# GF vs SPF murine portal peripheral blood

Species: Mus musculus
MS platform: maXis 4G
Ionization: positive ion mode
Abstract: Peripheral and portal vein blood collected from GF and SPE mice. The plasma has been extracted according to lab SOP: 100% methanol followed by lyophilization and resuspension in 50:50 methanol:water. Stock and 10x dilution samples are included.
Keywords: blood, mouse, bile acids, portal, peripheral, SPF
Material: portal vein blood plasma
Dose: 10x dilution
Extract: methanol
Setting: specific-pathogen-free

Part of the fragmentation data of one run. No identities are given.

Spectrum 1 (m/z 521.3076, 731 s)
         m/e      rel_int
    521.3114          100
    123.0427           12
    351.1534           10
    282.2961           10
    486.3236            9
    101.0582            9
    291.1866            9
    317.1035            7
    213.9449            7
    359.8419            7
    153.0537            7
    183.1666            7
    296.1618            7
    261.1873            7
    420.9127            7
    243.1243            6
    184.0705            6
    249.1239            6

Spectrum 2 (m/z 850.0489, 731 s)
         m/e      rel_int
    807.9959          100
    184.0758           81
    808.9756           15
    809.0194           14
    223.0646           13
    211.0959           13
    675.9819           12
    282.0485           11
     86.0962           11
    371.0975           11
    113.0593           10
    445.1210           10
    846.6307           10
    227.9373            9
    847.6333            9
    808.0562            8
    847.4533            7
    848.4610            7

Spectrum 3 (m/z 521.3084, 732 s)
         m/e      rel_int
    521.3069          100
    271.0486            7
    505.4096            7
    156.1034            6
    139.0710            6
    482.2969            6
     79.0576            6
    281.1354            6
    162.9987            5
    372.8465            5
    396.0653            5
    172.9817            5
    175.0779            5
    223.0896            5
    295.1100            5
    183.0679            5
    238.1152            5
    311.9996            5

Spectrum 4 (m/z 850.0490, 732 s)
         m/e      rel_int
    808.0016          100
    184.0735           69
    809.0007           27
    850.0477           21
    847.6376            8
    248.9167            6
    319.9347            6
    263.9452            6
    373.0957            6
    207.1001            5
    236.9572            5
    431.3696            5
    513.2553            5
    675.9816            5
    846.6395            5
    143.0210            4
    299.9245            4
    245.9362            4

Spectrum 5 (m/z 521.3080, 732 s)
         m/e      rel_int
    521.3058          100
    197.0775           11
    184.0657           11
    228.0052           10
    223.1152            9
    254.9445            9
    211.9348            8
    375.9485            7
    331.1123            7
    377.1593            7
     85.0300            7
    324.2302            7
    477.3965            7
    218.8878            7
    139.1112            6
    146.0045            6
    216.0577            6
    269.1675            6

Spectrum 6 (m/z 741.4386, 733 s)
         m/e      rel_int
    741.4446          100
    184.0755           64
    602.5236           10
     95.0885           10
    123.0423           10
    146.9843            8
    739.5051            8
    293.1371            8
    358.0912            8
     87.0571            7
    186.0799            7
    299.0632            7
    149.1214            7
    466.9340            7
    127.0824            6
    267.9153            6
     86.0991            6
     97.1027            6

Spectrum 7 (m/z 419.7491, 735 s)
         m/e      rel_int
    184.0719          100
     86.0976           68
    337.1715           49
    209.0124           42
    361.1678           39
    189.0033           36
    125.0030           36
    223.0242           36
     85.1034           31
    198.9976           28
    130.9997           27
    185.0137           26
    214.0217           24
    265.0712           24
    229.0346           23
    181.0318           23
    207.0314           22
    363.1725           22

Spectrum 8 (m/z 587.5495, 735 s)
         m/e      rel_int
    587.5478          100
    137.0587            9
    585.3426            7
    585.4765            6
    494.0536            5
    536.2834            4
    478.3162            4
    165.0008            4
    185.0066            4
    195.0973            4
    286.1984            4
    123.0787            4
    152.1526            4
    210.0597            4
    169.0433            3
    207.1008            3
    227.1388            3
    453.4787            3

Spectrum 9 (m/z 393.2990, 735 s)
         m/e      rel_int
    393.2989          100
    391.2002           31
    349.1906           25
    391.2501           22
    264.2684           19
    184.0759           18
    149.0236           17
    191.0797           15
    165.0576           14
    335.1191           13
    215.0156           12
    291.1147           11
    209.0793           11
    363.0429           11
    188.0998           10
    217.0735           10
    117.0753           10
    220.8834           10

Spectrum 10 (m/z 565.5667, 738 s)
         m/e      rel_int
    282.2806          100
    310.3103           93
    565.5654           65
    283.2818           21
    281.2966           18
    311.3133           17
    309.3294           13
    327.3388            7
    299.3071            6
    328.3351            4
    312.3298            3
    563.4590            3
    123.0428            2
     97.1009            2
    109.0997            2

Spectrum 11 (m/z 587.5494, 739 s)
         m/e      rel_int
    587.5479          100
    184.0751            4
    195.1035            2
    181.0834            2
    567.2477            2
    207.0956            2
    585.5276            2
    209.1694            2
    170.0561            2
    157.0003            2
    283.1707            2
    282.1599            2
    327.0594            2
    422.7592            2
    585.4865            2
    125.0247            2
    213.0036            2
    232.8812            2

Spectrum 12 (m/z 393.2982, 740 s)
         m/e      rel_int
    393.2996          100
    181.0881           12
    333.1736            9
    209.0828            8
    254.2535            8
    312.9729            7
    391.2180            7
    184.0763            7
     81.0322            7
    115.9641            7
    369.1029            7
    273.2657            6
    184.8924            6
    373.8390            6
    135.0437            6
    245.0963            6
    264.2567            5
    349.2800            5

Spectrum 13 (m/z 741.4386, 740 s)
         m/e      rel_int
    741.4444          100
    184.0735           25
    601.5305           13
    125.0015           12
    597.4777            8
    485.0252            8
    503.1040            7
    508.2441            7
    467.3656            7
    283.0355            6
    363.0170            6
    109.1038            6
    141.0538            6
    166.9868            6
    454.2830            6
    316.1513            6
    240.1049            6
    267.1776            6

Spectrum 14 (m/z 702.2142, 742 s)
         m/e      rel_int
    371.1015          100
    184.0757           76
    299.0641           68
    223.0645           62
    445.1212           61
    355.0667           50
    281.0515           48
    225.0451           44
    372.1020           40
    285.0107           37
    359.0294           35
    297.0833           34
    207.0344           31
    267.0019           28
    429.0920           25
    356.0710           22
    698.4108           21
    373.0964           20

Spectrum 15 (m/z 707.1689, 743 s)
         m/e      rel_int
    707.1669          100
    184.0742           18
    357.0676           10
    373.0974           10
    225.0455            9
    223.0652            9
    371.0971            8
    447.1163            6
    287.0083            6
    299.0583            6
    223.9392            6
    228.0519            5
    355.0735            5
    431.0831            5
    356.0706            4
    359.0291            4
    209.0356            4
    300.0605            4

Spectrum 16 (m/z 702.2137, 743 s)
         m/e      rel_int
    184.0750          100
    371.1046           78
    223.0609           59
    698.4173           57
    445.1190           50
    285.0128           43
    355.0669           42
    359.0344           41
    430.0858           31
    267.0025           28
    225.0490           28
    373.1008           28
    372.1019           26
    281.0474           25
    429.0929           25
    149.0467           24
    699.6927           24
    357.0662           23

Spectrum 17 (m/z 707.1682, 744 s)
         m/e      rel_int
    707.1694          100
    184.0747           16
    372.1048           15
    299.0822           11
    307.1562           10
    429.0933           10
    223.9362           10
    282.0538           10
    223.0623           10
    178.1267            9
    356.0689            9
    302.2076            8
    124.9994            8
    139.0060            8
    704.5377            8
    267.0078            8
    281.0574            8
    333.0664            8

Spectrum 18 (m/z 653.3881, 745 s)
         m/e      rel_int
    653.3877          100
    184.0717            8
    187.0036            5
    369.1938            4
    153.0903            4
    178.9995            4
     95.0866            3
    181.0875            3
    235.1303            3
    133.1021            3
    359.1599            3
    382.1994            3
    370.0569            3
    277.1468            3
    279.2209            3
    337.2796            3
    614.4866            3
    101.0584            3

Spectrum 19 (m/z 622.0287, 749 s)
         m/e      rel_int
    622.0289          100
    540.0052           11
    331.9578            5
    393.9689            3
    455.9837            3
    287.9483            3
    269.9374            3
    204.9786            3
    477.9909            2
    210.9186            2
    227.9271            2
    243.9402            2
    248.9175            2
    291.9409            2
    413.9867            2
    476.0034            2
    245.9333            2
    285.9519            2

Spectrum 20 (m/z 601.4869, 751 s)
         m/e      rel_int
    601.4855          100
    179.0024           27
    194.9957           23
    229.0032           18
    180.9832           14
    213.0084           14
    197.0125           12
    164.9869           11
    210.9920           11
    267.0909            8
    198.9919            8
    180.0009            7
    247.0134            7
    214.9866            6
    230.0023            6
    234.0018            5
    165.9832            5
    198.0155            4

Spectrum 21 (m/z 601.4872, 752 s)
         m/e      rel_int
    601.4861          100
    229.0034           36
    179.0009           29
    197.0127           27
    194.9965           21
    180.9812           19
    210.9922           18
    213.0096           16
    230.0009           13
    164.9871           12
    196.9753           11
    195.9987            9
    198.9946            9
    599.3006            8
    180.0015            8
    214.9871            8
    267.0972            7
    216.9824            7

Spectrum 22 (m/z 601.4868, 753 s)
         m/e      rel_int
    601.4854          100
    179.0023           31
    194.9987           26
    197.0130           19
    229.0035           18
    210.9923           17
    198.9916           14
    164.9854           13
    180.0019           11
    214.9879           10
    213.0107            7
    180.9803            7
    196.9788            7
    351.1853            6
    176.9865            6
    198.0115            6
    163.9713            5
    598.3214            5

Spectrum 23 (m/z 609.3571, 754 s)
         m/e      rel_int
    609.3594          100
    184.0762            3
    607.3117            3
    239.0907            3
    607.4788            3
    359.1708            3
    350.1357            3
    351.2232            3
    407.2202            3
    311.3332            3
    263.0666            2
    245.0453            2
    498.2509            2
    121.0610            2
    218.0102            2
    249.1076            2
    348.9170            2
    123.0803            2

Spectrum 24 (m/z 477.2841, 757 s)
         m/e      rel_int
    477.2840          100
    171.0181           10
    475.4043            9
    137.0091            6
    153.0042            6
    213.1498            6
    225.0842            5
    255.0417            5
    436.2991            5
    121.0128            5
    461.3370            4
    256.1648            4
    475.2195            4
    144.0758            4
    111.0437            4
    459.1943            4
    462.2627            4
    233.0447            4

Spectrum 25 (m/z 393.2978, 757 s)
         m/e      rel_int
    393.2982          100
    149.0251           24
    391.2063           16
     96.0541           15
    375.0485           14
    364.9841           13
    391.2370           13
    132.1055           10
    193.0068           10
    252.9324           10
    338.3383           10
    120.0855           10
    145.0637           10
    227.9698           10
    307.1520           10
    132.9790           10
    122.9776           10
    127.0755            9

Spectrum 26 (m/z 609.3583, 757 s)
         m/e      rel_int
    609.3559          100
    607.3260            6
    184.0780            5
    606.5210            5
    271.1207            5
    176.0806            4
    538.2623            4
    117.0906            3
    123.1136            3
    565.9631            3
    361.3093            3
    137.0584            3
    169.0804            3
    189.0061            3
    209.0931            3
    319.1206            3
    195.2189            3
    355.0650            3

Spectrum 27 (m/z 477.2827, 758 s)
         m/e      rel_int
    477.2763          100
    475.3983           24
    137.0081           14
    207.1042           14
    121.0158           13
    474.3426           12
    364.1768           12
    307.1737           10
    309.1117            9
    126.9669            9
    123.0438            8
    257.0860            8
    339.1805            8
    111.0502            8
    391.2168            8
    216.0611            8
    397.1639            8
    379.1715            7

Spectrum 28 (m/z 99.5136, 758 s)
         m/e      rel_int
     88.0052          100
     97.0110           85
     98.0074           84
     79.9994           14
     83.9994           13
     79.0020            9
     89.0042            9
     76.9339            6

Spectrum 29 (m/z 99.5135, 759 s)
         m/e      rel_int
     88.0050          100
     98.0072           63
     97.0124           56
     89.0033           21
     79.9980           12
     79.0001            7

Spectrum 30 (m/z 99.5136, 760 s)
         m/e      rel_int
     97.0102          100
     89.0022           48
     88.0054           48
     98.0091           28
     79.0007           21

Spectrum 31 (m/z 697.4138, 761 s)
         m/e      rel_int
    697.4117          100
    369.3471            5
    138.0066            4
    337.1632            3
    351.1783            3
    695.4946            3
    693.8283            3
    264.2701            3
    395.2085            2
    695.7175            2
    616.4341            2
    694.6119            2
    261.0456            2
     85.0684            2
    199.0658            2
    139.1125            2
    432.8019            2
    195.1016            2

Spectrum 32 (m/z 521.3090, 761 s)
         m/e      rel_int
    521.3076          100
    519.2645            6
    184.0726            6
    253.0403            6
    272.2555            5
    518.4569            4
    207.2066            4
    207.0419            4
    421.2554            4
    189.1172            4
    291.1577            4
    387.0471            3
    487.2575            3
    195.0969            3
    472.3953            3
    125.0722            3
    137.0616            3
    332.1865            3

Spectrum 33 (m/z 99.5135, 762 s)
         m/e      rel_int
     97.0114          100
     88.0064           75
     98.0080           64
     89.0035           30
     78.9997           20
     79.9985           12
     93.0026            6
     92.9474            4

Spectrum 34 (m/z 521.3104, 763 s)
         m/e      rel_int
    521.3084          100
    170.0533            5
    267.1463            5
    355.6668            4
    429.3399            4
    268.9756            4
    489.3016            4
    358.1738            3
    201.1209            3
    119.0832            3
    125.1289            3
    174.9894            3
    459.9659            3
    226.0762            3
    341.0272            3
    487.3448            3
    139.0700            3
    186.0182            3

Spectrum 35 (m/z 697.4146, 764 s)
         m/e      rel_int
    697.4147          100
    264.2699           81
    682.5569           24
    265.2715           15
    520.5076           14
    282.2777           12
    252.2687           11
    683.5712           10
    184.0730            9
    521.5068            8
    383.3265            7
    281.0513            5
    504.5090            4
    409.2400            4
    359.1742            4
    695.5343            3
    695.6116            3
    190.9045            3

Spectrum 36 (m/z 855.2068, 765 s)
         m/e      rel_int
    184.0729          100
    855.2001           98
    355.0719           36
    371.1018           32
    373.0971           30
    299.0683           20
    225.0436           18
    372.1006           17
    356.0730           15
    357.0672           14
    446.1263           14
    149.0444           12
    287.0047           12
    447.1158           12
    360.0326           11
    809.0146           11
    226.0460           11
    125.0017           11

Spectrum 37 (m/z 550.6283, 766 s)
         m/e      rel_int
    550.6274          100
    527.9969           14
    528.9910            7
    298.3558            7
    282.2846            7
    528.4860            6
    117.9592            6
    253.0747            5
    481.9977            5
    179.1125            5
    209.0784            5
    536.9581            5
    223.1167            5
    447.3835            5
    137.0976            5
    153.0589            5
    195.1404            5
    489.3149            5

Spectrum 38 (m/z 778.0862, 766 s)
         m/e      rel_int
    184.0740          100
    693.9932            8
    125.0001            6
    185.0792            4
    575.5082            4
    597.4796            3
     86.0984            3
    736.0421            3
    146.9832            3
    721.4767            2

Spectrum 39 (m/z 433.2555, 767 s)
         m/e      rel_int
    433.2548          100
    184.0726           18
    213.0140           18
    209.0791           12
    361.1875           12
    431.2730           11
    165.0576           11
    117.9621           10
    264.2665           10
    173.0606            9
    219.0441            9
    146.9781            9
    199.0626            9
    101.0640            9
    124.9995            9
    431.2290            9
    111.0788            9
    295.0345            9

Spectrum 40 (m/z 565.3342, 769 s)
         m/e      rel_int
    565.3362          100
    282.2810           38
    310.3112           19
    309.3290            9
    299.3056            6
    184.0737            5
    209.0798            4
    319.1532            4
    311.3146            4
     97.0639            4
    327.3333            3
    563.3866            3
    203.0954            3
    283.2922            3
    156.0466            3
    493.2370            3
    519.3302            3
    563.2726            3

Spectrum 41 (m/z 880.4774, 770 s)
         m/e      rel_int
    305.9827          100
    880.4749           26
    306.9847           10
    502.3272            9
    303.9834            8
    307.9869            8
    284.0056            7
    469.1456            7
    877.6655            6
    231.9209            6
    275.0815            6
     83.0875            6
    102.0967            6
    194.9963            6
    371.2392            5
    602.2598            5
    107.0232            5
    245.0744            5

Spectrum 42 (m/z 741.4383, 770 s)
         m/e      rel_int
    741.4440          100
    184.0747           26
    597.4841           14
    300.0622           12
    359.0250           10
    299.0630            9
    429.0871            9
    403.1996            8
    503.1043            7
    281.0541            6
    307.2108            6
    453.0644            6
    355.0700            5
    155.0322            5
    227.1830            4
    139.0751            4
    153.1297            4
    171.1153            4

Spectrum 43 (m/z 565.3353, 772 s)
         m/e      rel_int
    565.3348          100
    310.3090           37
    282.2777           32
    281.2963            7
    327.3419            6
    283.2788            6
    311.3121            6
    485.2921            4
    299.3032            4
    562.3875            3
    563.3510            3
    179.1053            3
    184.0827            3
    328.3384            3
    225.1833            3
    309.3235            3
    369.3534            3
    371.1961            3

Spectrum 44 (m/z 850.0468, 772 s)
         m/e      rel_int
    807.9983          100
    184.0754           46
    850.0508           23
    808.9966           16
    502.3201           15
    847.6148           14
    478.3362           13
    293.9812           10
    371.1011           10
     81.0695            7
    603.5218            6
    248.9168            6
    173.1354            6
    479.3466            6
    505.3403            5
    597.5021            5
    451.9547            5
    585.2865            5

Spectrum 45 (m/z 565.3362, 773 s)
         m/e      rel_int
    565.3344          100
    282.2792           28
    310.3104           18
    327.3353           12
    311.3135           11
    281.2883            7
    184.0723            4
    563.2858            4
    299.3051            4
    503.3336            4
    309.3296            3
    265.1388            3
    255.1170            3
    271.1622            3
    101.0213            3
    311.2583            3
    346.1739            3
    298.3427            3

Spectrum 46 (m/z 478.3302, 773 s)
         m/e      rel_int
    478.3319          100
    282.2822           70
    123.0460           46
    171.0182           46
    254.2632           40
    475.3918           36
    454.1050           35
    184.0718           34
    123.0813           34
     81.0712           33
    122.0175           32
    155.0204           31
    224.1868           31
    431.2932           28
    230.0661           28
     95.0898           27
    163.0226           27
    196.0286           26

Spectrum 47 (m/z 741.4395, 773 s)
         m/e      rel_int
    741.4418          100
    184.0740           32
    299.0615           22
    359.0309           10
    503.0950            8
    739.5989            8
    125.0008            7
    505.1063            7
    721.0215            7
    123.0438            6
    239.0961            6
    225.0423            6
    431.0850            5
    281.0551            5
    739.5153            5
    344.9783            5
    600.5062            5
    293.1371            5

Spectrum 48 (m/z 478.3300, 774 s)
         m/e      rel_int
    476.4076          100
    100.1099           58
    319.2330           51
    153.0051           50
    109.1028           41
    476.2247           40
    363.1351           38
    225.2344           38
    322.0242           38
    435.8363           38
    475.4013           38
    422.2300           35
    199.0309           34
    203.0866           34
     99.0807           33
    283.2899           33
    298.1738           33
     95.0860           32

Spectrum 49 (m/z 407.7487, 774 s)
         m/e      rel_int
    184.0736          100
    337.1677           73
    339.1647           29
     86.0974           27
    239.0564           19
    189.0029           19
    338.1701           18
    163.0166           17
    152.9997           16
    169.0173           15
    225.0457           13
    140.9894           13
    168.9778           13
    185.0112           13
    145.0183           12
    407.7498           11
    185.0485           11
    337.7800           10

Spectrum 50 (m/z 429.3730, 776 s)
         m/e      rel_int
    429.3727          100
    165.0920           62
    427.2242           14
    149.0959           12
    337.1623           12
     86.0956           10
    191.1154            9
    177.0924            7
    427.3059            7
    205.1239            7
    184.9888            7
    357.1995            6
    163.1161            6
    187.1128            6
    339.1552            5
    139.0755            5
    192.1136            5
    199.0282            5

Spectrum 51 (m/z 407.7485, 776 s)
         m/e      rel_int
    337.1682          100
    184.0729           90
    339.1634           56
    189.0040           45
    163.0148           42
    334.1820           29
    182.9966           27
    225.0465           26
    264.2733           25
    181.0264           24
    140.9855           23
    187.0038           23
    335.1500           21
     93.0738           21
    256.0198           20
    191.0020           19
    198.9976           19
    123.0819           19

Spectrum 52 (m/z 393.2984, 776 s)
         m/e      rel_int
    393.3004          100
    391.2395           21
    385.3474           17
    307.1612           16
    173.1369           15
    334.1306           15
    305.1354           13
    169.0888           13
    217.0894           13
    331.1842           13
    193.0807           12
    170.0854           12
    202.0677           12
    361.1645           12
    363.3615           11
    151.0968           11
    237.1480           11
    255.1181           11

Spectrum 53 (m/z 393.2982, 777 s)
         m/e      rel_int
    393.2968          100
    184.0762            7
    391.1974            7
     99.0433            6
     85.1020            5
    389.7637            5
    322.2550            5
    369.8079            5
    382.2522            5
    107.9649            5
    145.0128            5
    245.0842            4
    362.1998            4
    205.1200            4
    345.1065            4
    174.9915            4
    264.2736            4
    332.1502            4

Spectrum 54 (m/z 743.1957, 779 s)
         m/e      rel_int
    741.4398          100
    299.0621           99
    281.0519           55
    239.0966           38
    300.0621           35
    184.0737           32
    359.0268           31
    503.1100           30
    149.0479           30
    147.0672           22
    504.1105           22
    301.0573           20
    285.0126           20
    429.0827           19
    430.0905           19
    225.0464           18
    360.0299           18
    416.0369           17

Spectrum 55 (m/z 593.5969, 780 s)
         m/e      rel_int
    310.3112          100
    593.5973           61
    309.3259           36
    311.3136           32
    282.2799           11
    327.3323           11
    502.3103           11
     82.9464           10
    545.0074            8
    184.0800            7
    352.1830            7
     85.1030            7
    439.3625            7
    118.1254            7
    137.0549            7
    239.0883            7
    354.9117            7
    123.0413            6

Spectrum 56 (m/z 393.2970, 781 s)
         m/e      rel_int
    393.2996          100
    391.2015           11
    221.0950            9
    391.2637            8
    337.2013            8
    142.9802            7
    237.0696            7
    382.2656            7
    140.0446            7
    185.0162            7
    197.0788            7
     82.9464            6
    188.9785            6
    236.9568            6
    145.0672            6
    353.7675            6
    137.0981            6
    283.9949            6

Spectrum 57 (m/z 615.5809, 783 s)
         m/e      rel_int
    615.5794          100
    478.3359            6
    223.0922            6
    163.0185            5
    139.0369            4
    410.7811            4
    613.2938            4
    165.0975            4
    556.0734            4
    215.0995            4
    179.1029            3
    312.1265            3
    184.0732            3
    188.9932            3
    221.1176            3
    369.1645            3
    397.0842            3
    125.0589            3

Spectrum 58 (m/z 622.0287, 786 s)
         m/e      rel_int
    622.0278          100
    540.0059           11
    289.9411            5
    248.9809            3
    227.9343            3
    413.9785            3
    206.9683            3
    247.9384            3
    254.9228            2
    267.9392            2
    332.9402            2
    246.9221            2
    269.9924            2
    287.9497            2
    186.9636            2
    125.9943            2
    161.1219            2
    190.9729            2

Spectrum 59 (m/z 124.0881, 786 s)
         m/e      rel_int
    124.0878          100
    115.9656           21
    116.9729           17
    101.9507            5
    112.9520            3
    107.9006            3
     98.9633            2
     81.0694            2
     83.0584            2
    117.9598            1
    103.9426            1
    109.0813            1
     84.9456            1
    102.9576            1
     83.9375            1
     80.9386            1

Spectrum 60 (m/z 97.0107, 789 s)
         m/e      rel_int
     97.0104          100
     88.0044           20
     78.9989           12
     83.9974            8
